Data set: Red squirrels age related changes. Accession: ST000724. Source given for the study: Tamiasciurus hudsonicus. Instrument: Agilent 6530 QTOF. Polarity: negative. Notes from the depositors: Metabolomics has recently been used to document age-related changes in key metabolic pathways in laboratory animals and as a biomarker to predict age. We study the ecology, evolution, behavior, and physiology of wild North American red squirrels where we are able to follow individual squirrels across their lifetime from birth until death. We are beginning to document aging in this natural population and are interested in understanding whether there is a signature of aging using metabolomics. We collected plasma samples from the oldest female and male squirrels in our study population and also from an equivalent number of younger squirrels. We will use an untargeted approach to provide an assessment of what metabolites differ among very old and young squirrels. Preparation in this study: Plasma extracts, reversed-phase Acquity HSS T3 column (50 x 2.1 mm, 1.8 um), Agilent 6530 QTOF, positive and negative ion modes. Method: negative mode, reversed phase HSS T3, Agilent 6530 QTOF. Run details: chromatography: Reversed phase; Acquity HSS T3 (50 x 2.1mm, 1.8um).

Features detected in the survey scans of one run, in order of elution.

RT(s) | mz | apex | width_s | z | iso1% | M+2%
427 | 526.777 | 3.0e3 | 5 | 2 | 54 | -
430 | 376.151 | 2.9e3 | 5 | 1 | 29 | -
431 | 243.134 | 1.9e3 | 5 | - | - | -
432 | 696.836 | 1.6e3 | 4 | 2 | 73 | -
433 | 233.041 | 1.9e3 | 4 | - | - | -
434 | 165.055 | 1.1e4 | 7 | - | - | -
435 | 242.942 | 1.4e3 | 7 | - | - | -
437 | 232.995 | 5.9e3 | 7 | 1 | 14 | 14
437 | 748.376 | 4.0e3 | 4 | 2 | 89 | -
437 | 766.365 | 1.7e3 | 4 | 2 | 90 | -
439 | 172.098 | 2.5e3 | 6 | - | - | -
442 | 941.928 | 2.1e3 | 5 | 2 | 82 | -
443 | 217.017 | 6.5e3 | 7 | 1 | 11 | -
443 | 174.956 | 6.4e3 | 183 | - | - | -
449 | 760.352 | 1.6e3 | 4 | 2 | 90 | -
449 | 242.995 | 2.2e3 | 7 | - | - | -
449 | 363.135 | 1.7e3 | 6 | 1 | 30 | -
451 | 280.993 | 2.1e3 | 5 | - | - | -
451 | 282.991 | 1.8e3 | 5 | - | - | -
452 | 585.248 | 9.2e3 | 5 | 2 | 67 | -
452 | 262.025 | 1.8e3 | 6 | - | - | -
453 | 413.122 | 6.3e3 | 5 | 1 | 25 | -
453 | 603.237 | 3.0e3 | 5 | 2 | 70 | -
453 | 272.054 | 2.5e3 | 7 | 1 | 23 | -
453 | 403.093 | 2.7e3 | 6 | 1 | 26 | 45
453 | 444.247 | 2.1e3 | 5 | - | - | -
453 | 195.065 | 1.7e3 | 5 | - | - | -
457 | 222.990 | 1.7e3 | 7 | - | - | -
458 | 151.040 | 3.8e3 | 7 | - | - | -
459 | 165.032 | 8.1e3 | 8 | 1 | 14 | -
460 | 275.103 | 5.0e3 | 5 | 1 | 16 | -
462 | 229.016 | 3.5e3 | 6 | - | - | -
464 | 207.836 | 1.8e3 | 52 | - | - | -
468 | 145.043 | 8.7e3 | 5 | 1 | 13 | -
468 | 144.045 | 2.9e3 | 5 | - | - | -
468 | 205.839 | 1.9e3 | 50 | - | - | -
470 | 102.957 | 1.6e3 | 117 | - | - | -
471 | 583.273 | 4.8e3 | 5 | 1 | 35 | -
472 | 206.082 | 2.1e3 | 5 | - | - | -
473 | 666.358 | 3.1e3 | 5 | 1 | 35 | 35
473 | 485.252 | 1.8e3 | 5 | 1 | 32 | -
473 | 749.853 | 1.6e3 | 4 | 2 | 63 | -
474 | 257.819 | 2.1e3 | 52 | - | - | -
475 | 982.986 | 2.9e3 | 4 | - | - | -
476 | 767.899 | 1.6e3 | 4 | 2 | 102 | -
476 | 836.389 | 1.5e3 | 6 | 2 | 84 | -
480 | 898.463 | 1.5e3 | 5 | 1 | 49 | -
481 | 955.973 | 6.5e3 | 6 | 1 | 24 | 35
483 | 161.045 | 1.6e3 | 131 | - | - | -
483 | 140.986 | 3.3e3 | 222 | - | - | -
484 | 196.025 | 3.8e3 | 7 | - | - | -
485 | 179.045 | 1.7e3 | 4 | - | - | -
485 | 277.156 | 8.5e3 | 5 | 1 | 18 | -
486 | 345.152 | 2.6e3 | 6 | - | - | -
486 | 245.094 | 1.6e3 | 6 | 1 | 28 | -
486 | 245.092 | 1.7e3 | 5 | 1 | 25 | -
491 | 335.024 | 2.0e3 | 4 | - | - | -
492 | 164.928 | 1.7e3 | 114 | - | - | -
493 | 180.973 | 2.1e3 | 165 | - | - | -
494 | 518.337 | 2.0e3 | 4 | 1 | 32 | -
494 | 256.955 | 1.9e3 | 6 | - | - | -
495 | 178.977 | 3.1e3 | 123 | - | - | -
495 | 255.134 | 1.8e3 | 6 | - | - | -
499 | 222.001 | 3.5e3 | 13 | - | - | -
500 | 815.378 | 3.8e3 | 4 | 1 | 39 | 14
501 | 201.022 | 7.1e3 | 8 | 1 | 11 | -
502 | 245.049 | 2.1e3 | 5 | - | - | -
502 | 261.889 | 1.7e3 | 8 | - | - | -
504 | 138.027 | 5.4e3 | 10 | 1 | 14 | -
504 | 676.353 | 1.5e3 | 4 | 2 | 56 | -
505 | 205.011 | 3.9e3 | 11 | - | - | -
505 | 196.980 | 1.5e3 | 10 | - | - | -
505 | 194.983 | 4.2e3 | 13 | - | - | -
506 | 547.774 | 1.0e4 | 4 | 2 | 58 | -
506 | 565.762 | 4.0e3 | 4 | 2 | 60 | -
507 | 173.081 | 6.6e3 | 6 | 1 | 15 | -
508 | 962.506 | 2.4e3 | 4 | 1 | 58 | 20
508 | 229.016 | 1.6e3 | 9 | - | - | -
509 | 121.029 | 8.7e3 | 6 | 1 | 9 | -
509 | 180.976 | 1.6e3 | 9 | - | - | -
509 | 189.017 | 4.5e3 | 6 | 1 | 11 | -
510 | 250.987 | 1.6e3 | 6 | - | - | -
510 | 178.983 | 3.0e3 | 7 | - | - | -
513 | 171.065 | 1.8e3 | 7 | - | - | -
514 | 174.056 | 6.1e3 | 5 | - | - | -
515 | 130.067 | 2.4e3 | 6 | 1 | 16 | -
516 | 403.093 | 1.1e4 | 4 | - | - | -
516 | 481.109 | 3.9e3 | 4 | 1 | 26 | -
516 | 471.077 | 2.2e3 | 3 | - | - | -
517 | 475.092 | 4.2e3 | 10 | 1 | 32 | -
517 | 820.142 | 2.2e3 | 7 | 1 | 36 | -
518 | 509.974 | 4.2e3 | 4 | 1 | 22 | 15
518 | 441.123 | 1.8e3 | 10 | 1 | 32 | -
518 | 509.971 | 4.3e3 | 6 | 1 | 22 | 14
519 | 239.144 | 7.4e3 | 7 | 1 | 21 | -
519 | 143.087 | 3.9e3 | 6 | 1 | 14 | -
519 | 443.108 | 2.7e3 | 6 | - | - | -
519 | 191.019 | 2.4e3 | 94 | - | - | -
519 | 779.247 | 1.7e3 | 8 | - | - | -
519 | 693.633 | 5.5e3 | 3 | - | - | -
519 | 391.140 | 4.8e3 | 7 | 1 | 27 | -
519 | 221.134 | 2.3e3 | 6 | - | - | -
519 | 729.233 | 2.0e3 | 5 | 1 | 41 | 19
519 | 347.309 | 1.7e3 | 4 | - | - | -
520 | 817.145 | 5.4e3 | 7 | - | - | -
520 | 408.131 | 2.4e3 | 7 | - | - | -
520 | 981.538 | 3.4e3 | 4 | 1 | 52 | 20
520 | 283.134 | 2.5e3 | 7 | - | - | -
521 | 818.140 | 8.1e3 | 7 | 1 | 46 | -
521 | 775.228 | 3.4e3 | 8 | 1 | 54 | -
521 | 831.227 | 1.4e3 | 8 | 1 | 68 | -
522 | 781.219 | 4.4e3 | 5 | - | - | -
522 | 491.062 | 1.5e3 | 9 | 1 | 40 | -
522 | 414.126 | 8.3e3 | 10 | 1 | 22 | -
522 | 405.091 | 3.9e3 | 6 | - | - | -
522 | 404.097 | 2.6e3 | 5 | - | - | -
522 | 782.210 | 1.9e3 | 7 | - | - | -
522 | 783.184 | 1.5e3 | 8 | - | - | -
523 | 771.217 | 2.2e3 | 5 | - | - | -
523 | 479.112 | 1.6e3 | 10 | 1 | 30 | -
523 | 640.199 | 4.6e3 | 5 | 1 | 37 | 16
523 | 481.110 | 4.3e3 | 6 | 1 | 25 | -
523 | 471.075 | 2.6e3 | 5 | 1 | 30 | -
524 | 471.009 | 3.8e3 | 11 | 1 | 25 | 72
524 | 640.323 | 1.5e3 | 3 | 1 | 45 | -
525 | 330.032 | 3.9e3 | 4 | 1 | 17 | 38
526 | 204.066 | 1.9e3 | 5 | - | - | -
533 | 411.261 | 3.3e3 | 5 | 1 | 24 | -
533 | 217.108 | 1.9e3 | 8 | - | - | -
534 | 236.093 | 2.1e3 | 6 | - | - | -
534 | 255.822 | 2.4e3 | 17 | - | - | -
535 | 205.839 | 2.1e3 | 17 | - | - | -
537 | 244.908 | 1.5e3 | 8 | - | - | -
538 | 257.819 | 2.2e3 | 18 | - | - | -
538 | 313.036 | 2.5e3 | 7 | - | - | -
538 | 690.795 | 2.3e3 | 4 | 2 | 72 | -
540 | 223.007 | 3.0e3 | 7 | 1 | 18 | -
544 | 717.289 | 8.3e3 | 4 | 1 | 46 | 12
544 | 405.109 | 7.6e3 | 5 | 1 | 23 | 34
544 | 483.125 | 3.3e3 | 6 | - | - | -
544 | 507.992 | 1.8e3 | 5 | 1 | 24 | 96
544 | 348.318 | 1.5e3 | 4 | - | - | -
544 | 473.024 | 3.1e3 | 5 | 1 | 26 | 59
544 | 477.108 | 2.4e3 | 5 | 1 | 27 | -
544 | 473.091 | 2.4e3 | 6 | 1 | 27 | 47
546 | 617.315 | 1.7e3 | 5 | 1 | 28 | -
549 | 930.995 | 2.3e3 | 5 | 2 | 116 | -
550 | 955.970 | 5.4e3 | 3 | 1 | 21 | 42
550 | 240.976 | 2.8e3 | 8 | - | - | -
550 | 630.286 | 2.4e3 | 5 | 2 | 74 | -
550 | 930.989 | 2.4e3 | 5 | 2 | 113 | -
552 | 820.414 | 1.6e3 | 7 | 1 | 56 | -
554 | 673.804 | 5.0e3 | 4 | 2 | 66 | -
555 | 439.161 | 1.7e3 | 6 | 1 | 30 | -
558 | 160.842 | 7.5e3 | 8 | - | - | -
558 | 448.269 | 2.5e3 | 4 | 1 | 33 | 39
558 | 399.158 | 1.6e3 | 4 | - | - | -
558 | 785.809 | 2.9e3 | 5 | 2 | 82 | -
559 | 788.817 | 5.9e3 | 5 | 2 | 76 | -
559 | 763.361 | 2.4e3 | 5 | 1 | 48 | -
559 | 789.816 | 2.2e3 | 5 | 2 | 48 | -
559 | 817.797 | 1.9e3 | 4 | 2 | 57 | -
559 | 162.839 | 6.5e3 | 9 | 1 | 6 | 38
560 | 255.822 | 2.6e3 | 62 | - | - | -
560 | 257.819 | 2.8e3 | 61 | - | - | -
563 | 213.022 | 6.8e3 | 15 | 1 | 13 | 20
563 | 687.321 | 4.9e3 | 4 | 1 | 42 | 10
564 | 728.379 | 3.2e3 | 4 | 2 | 80 | -
565 | 710.391 | 1.0e4 | 5 | 2 | 68 | -
567 | 132.868 | 1.8e3 | 408 | - | - | -
570 | 197.081 | 7.6e3 | 5 | 1 | 13 | -
570 | 959.494 | 2.1e3 | 4 | 1 | 64 | 23
572 | 295.028 | 5.4e3 | 7 | 1 | 19 | 9
572 | 345.134 | 2.0e3 | 8 | 1 | 21 | -
574 | 161.045 | 1.4e3 | 85 | - | - | -
574 | 265.085 | 1.5e3 | 10 | - | - | -
576 | 747.368 | 2.3e3 | 5 | 1 | 33 | -
577 | 742.307 | 7.3e3 | 4 | 2 | 70 | -
577 | 932.421 | 2.8e3 | 5 | 1 | 46 | 18
577 | 753.300 | 1.9e3 | 5 | 2 | 81 | -
577 | 465.708 | 1.6e3 | 5 | 2 | 57 | -
579 | 901.357 | 3.5e3 | 4 | 1 | 47 | 16
581 | 243.033 | 3.0e3 | 14 | 1 | 11 | -
583 | 442.267 | 2.0e3 | 5 | - | - | -
584 | 205.839 | 2.4e3 | 46 | - | - | -
585 | 207.836 | 2.4e3 | 45 | - | - | -
585 | 189.113 | 3.8e3 | 5 | 1 | 13 | -
586 | 871.863 | 6.7e3 | 4 | 2 | 90 | -
590 | 134.866 | 1.9e3 | 223 | - | - | -
590 | 946.883 | 3.0e3 | 5 | 2 | 112 | -
590 | 379.161 | 1.8e3 | 6 | 1 | 22 | -
591 | 688.297 | 1.8e3 | 4 | 1 | 39 | 37
592 | 660.281 | 1.7e3 | 4 | 2 | 78 | -
596 | 994.427 | 2.0e3 | 4 | 1 | 57 | -
598 | 940.455 | 2.4e3 | 5 | 1 | 59 | -
602 | 973.989 | 1.6e3 | 4 | 2 | 108 | -
605 | 817.810 | 5.1e3 | 4 | 2 | 73 | -
605 | 828.801 | 1.6e3 | 4 | 2 | 72 | -
605 | 323.075 | 2.5e3 | 4 | - | - | -
606 | 758.376 | 3.4e3 | 5 | 1 | 42 | 19
